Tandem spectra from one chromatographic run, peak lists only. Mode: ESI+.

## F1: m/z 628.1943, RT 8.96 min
pic 223.0625 / 0.576 | pic 224.0633 / 0.151 | pic 225.0451 / 0.179 | pic 266.9997 / 0.114 | pic 281.0521 / 0.140 | pic 285.0089 / 0.409 | pic 286.0102 / 0.111 | pic 297.0837 / 0.067 | pic 299.0621 / 0.437 | pic 300.0633 / 0.115 | pic 301.0602 / 0.069 | pic 341.0164 / 0.066 | pic 355.0693 / 1.000 | pic 356.0694 / 0.343 | pic 357.0674 / 0.201 | pic 359.0294 / 0.202 | pic 360.0285 / 0.077 | pic 361.0302 / 0.062 | pic 371.0999 / 0.219 | pic 372.1010 / 0.102 | pic 373.0993 / 0.075 | pic 429.0889 / 0.101

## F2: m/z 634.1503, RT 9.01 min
pic 81.0713 / 0.070 | pic 225.0590 / 0.092 | pic 301.0528 / 0.084 | pic 338.1074 / 0.065 | pic 357.0662 / 0.124 | pic 358.0664 / 0.156 | pic 634.1500 / 1.000

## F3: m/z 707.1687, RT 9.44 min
pic 149.0456 / 0.021 | pic 223.0655 / 0.022 | pic 224.0642 / 0.033 | pic 225.0608 / 0.034 | pic 285.0081 / 0.041 | pic 287.0083 / 0.030 | pic 299.0622 / 0.069 | pic 300.0613 / 0.050 | pic 301.0645 / 0.052 | pic 355.0724 / 0.051 | pic 356.0713 / 0.067 | pic 357.0670 / 0.138 | pic 359.0334 / 0.023 | pic 359.0790 / 0.029 | pic 360.0293 / 0.027 | pic 361.0239 / 0.064 | pic 365.1350 / 0.024 | pic 371.1005 / 0.029 | pic 373.0960 / 0.053 | pic 430.0997 / 0.025 | pic 431.0905 / 0.053 | pic 707.1706 / 1.000

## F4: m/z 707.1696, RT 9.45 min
pic 223.0617 / 0.072 | pic 224.0615 / 0.026 | pic 225.0582 / 0.041 | pic 267.0004 / 0.025 | pic 285.0100 / 0.038 | pic 286.0107 / 0.024 | pic 287.0056 / 0.028 | pic 299.0613 / 0.072 | pic 300.0641 / 0.043 | pic 301.0579 / 0.057 | pic 355.0692 / 0.106 | pic 356.0692 / 0.087 | pic 357.0664 / 0.103 | pic 358.0676 / 0.023 | pic 359.0281 / 0.041 | pic 360.0267 / 0.035 | pic 361.0255 / 0.039 | pic 371.0977 / 0.030 | pic 372.1064 / 0.024 | pic 373.0956 / 0.044 | pic 431.0827 / 0.026 | pic 707.1705 / 1.000

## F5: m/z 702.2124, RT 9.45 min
pic 149.0450 / 0.112 | pic 167.0542 / 0.094 | pic 223.0629 / 0.525 | pic 224.0639 / 0.092 | pic 225.0424 / 0.167 | pic 266.9956 / 0.076 | pic 281.0498 / 0.162 | pic 285.0087 / 0.233 | pic 297.0812 / 0.076 | pic 299.0614 / 0.412 | pic 300.0604 / 0.121 | pic 301.0594 / 0.076 | pic 341.0199 / 0.130 | pic 355.0700 / 1.000 | pic 356.0699 / 0.314 | pic 357.0707 / 0.232 | pic 359.0286 / 0.447 | pic 360.0300 / 0.132 | pic 371.0984 / 0.299 | pic 372.1015 / 0.086 | pic 429.0886 / 0.229 | pic 430.0886 / 0.090

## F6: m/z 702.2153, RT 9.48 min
pic 73.0462 / 0.108 | pic 149.0454 / 0.129 | pic 223.0630 / 0.404 | pic 225.0438 / 0.189 | pic 266.9999 / 0.099 | pic 281.0503 / 0.228 | pic 285.0078 / 0.385 | pic 286.0081 / 0.107 | pic 297.0821 / 0.091 | pic 299.0626 / 0.551 | pic 300.0597 / 0.119 | pic 301.0580 / 0.082 | pic 341.0185 / 0.134 | pic 355.0695 / 1.000 | pic 356.0694 / 0.410 | pic 357.0659 / 0.146 | pic 359.0273 / 0.526 | pic 360.0287 / 0.089 | pic 361.0257 / 0.116 | pic 371.1002 / 0.263 | pic 372.1064 / 0.099 | pic 429.0886 / 0.223

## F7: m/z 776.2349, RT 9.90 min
pic 167.0552 / 0.075 | pic 223.0638 / 0.289 | pic 225.0460 / 0.116 | pic 281.0500 / 0.163 | pic 285.0103 / 0.193 | pic 297.0811 / 0.096 | pic 299.0614 / 0.372 | pic 300.0616 / 0.113 | pic 301.0601 / 0.070 | pic 341.0185 / 0.106 | pic 355.0689 / 1.000 | pic 356.0697 / 0.263 | pic 357.0669 / 0.203 | pic 359.0296 / 0.341 | pic 360.0283 / 0.101 | pic 361.0215 / 0.083 | pic 371.1013 / 0.345 | pic 372.1036 / 0.122 | pic 373.0966 / 0.080 | pic 429.0872 / 0.216 | pic 430.0906 / 0.075 | pic 445.1199 / 0.101

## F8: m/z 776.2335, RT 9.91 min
pic 149.0438 / 0.084 | pic 167.0546 / 0.069 | pic 223.0635 / 0.337 | pic 225.0473 / 0.070 | pic 281.0515 / 0.156 | pic 285.0097 / 0.246 | pic 297.0803 / 0.098 | pic 299.0623 / 0.451 | pic 300.0630 / 0.132 | pic 341.0197 / 0.157 | pic 355.0697 / 1.000 | pic 356.0710 / 0.391 | pic 357.0663 / 0.210 | pic 358.0663 / 0.072 | pic 359.0285 / 0.417 | pic 360.0296 / 0.118 | pic 361.0264 / 0.072 | pic 371.1019 / 0.354 | pic 372.1010 / 0.129 | pic 373.0948 / 0.099 | pic 429.0876 / 0.238 | pic 445.1182 / 0.084

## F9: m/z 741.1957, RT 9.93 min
pic 147.0665 / 0.122 | pic 149.0468 / 0.309 | pic 167.0536 / 0.135 | pic 207.0376 / 0.084 | pic 221.0850 / 0.122 | pic 222.0854 / 0.115 | pic 225.0414 / 0.241 | pic 226.0393 / 0.080 | pic 239.0934 / 0.424 | pic 240.0938 / 0.086 | pic 281.0485 / 0.304 | pic 285.0101 / 0.133 | pic 299.0622 / 1.000 | pic 300.0622 / 0.156 | pic 341.0180 / 0.177 | pic 344.9808 / 0.209 | pic 355.0688 / 0.213 | pic 359.0290 / 0.579 | pic 360.0282 / 0.184 | pic 361.0308 / 0.083 | pic 415.0357 / 0.213 | pic 429.0883 / 0.131

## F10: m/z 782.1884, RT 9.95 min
pic 167.0564 / 0.077 | pic 190.8999 / 0.106 | pic 282.0494 / 0.071 | pic 284.8174 / 0.083 | pic 299.0666 / 0.083 | pic 300.0571 / 0.106 | pic 301.0552 / 0.083 | pic 337.1130 / 0.077 | pic 342.7712 / 0.079 | pic 355.0699 / 0.265 | pic 357.0688 / 0.327 | pic 358.0691 / 0.107 | pic 373.0941 / 0.104 | pic 430.0931 / 0.086 | pic 447.1192 / 0.066 | pic 782.1888 / 1.000

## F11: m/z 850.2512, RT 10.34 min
pic 149.0457 / 0.056 | pic 223.0626 / 0.174 | pic 281.0504 / 0.115 | pic 285.0103 / 0.200 | pic 297.0811 / 0.085 | pic 299.0615 / 0.287 | pic 300.0609 / 0.087 | pic 301.0598 / 0.054 | pic 341.0172 / 0.082 | pic 355.0702 / 1.000 | pic 356.0692 / 0.318 | pic 357.0674 / 0.192 | pic 359.0276 / 0.323 | pic 360.0257 / 0.103 | pic 361.0250 / 0.048 | pic 371.1000 / 0.367 | pic 372.1010 / 0.120 | pic 373.0920 / 0.097 | pic 429.0869 / 0.266 | pic 430.0876 / 0.079 | pic 445.1187 / 0.135 | pic 446.1159 / 0.047

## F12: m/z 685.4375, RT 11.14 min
pic 132.9859 / 0.022 | pic 179.0636 / 0.016 | pic 685.4362 / 1.000

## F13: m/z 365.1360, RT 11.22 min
pic 97.0666 / 0.057 | pic 121.0613 / 0.071 | pic 123.0408 / 0.054 | pic 177.0865 / 0.088 | pic 237.1106 / 0.111 | pic 243.0981 / 0.100 | pic 293.1307 / 0.056 | pic 307.1517 / 0.069 | pic 363.1499 / 0.058 | pic 365.1374 / 1.000

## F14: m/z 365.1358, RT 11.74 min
pic 90.9773 / 0.274 | pic 135.0024 / 0.062 | pic 158.9630 / 0.225 | pic 162.0151 / 0.077 | pic 162.9982 / 0.071 | pic 179.0665 / 0.094 | pic 226.9476 / 0.052 | pic 307.1551 / 0.054 | pic 363.1792 / 0.055 | pic 363.2173 / 0.134 | pic 365.1351 / 1.000

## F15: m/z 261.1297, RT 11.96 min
pic 91.0530 / 0.059 | pic 161.0978 / 0.063 | pic 164.1072 / 0.077 | pic 165.0888 / 0.054 | pic 189.0887 / 0.057 | pic 220.1684 / 0.115 | pic 261.1304 / 1.000

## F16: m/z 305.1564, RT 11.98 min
pic 80.9486 / 0.049 | pic 115.9659 / 0.048 | pic 231.1374 / 0.063 | pic 303.1384 / 0.133 | pic 305.1568 / 1.000

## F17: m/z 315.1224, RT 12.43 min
pic 84.9626 / 0.034 | pic 105.0338 / 0.623 | pic 106.0367 / 0.032 | pic 149.0591 / 1.000 | pic 150.0621 / 0.115 | pic 174.8998 / 0.032 | pic 192.9105 / 0.036 | pic 210.9213 / 0.026 | pic 224.8425 / 0.024 | pic 230.8924 / 0.023 | pic 238.9170 / 0.027

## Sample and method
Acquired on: maXis
Run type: blank
Dataset: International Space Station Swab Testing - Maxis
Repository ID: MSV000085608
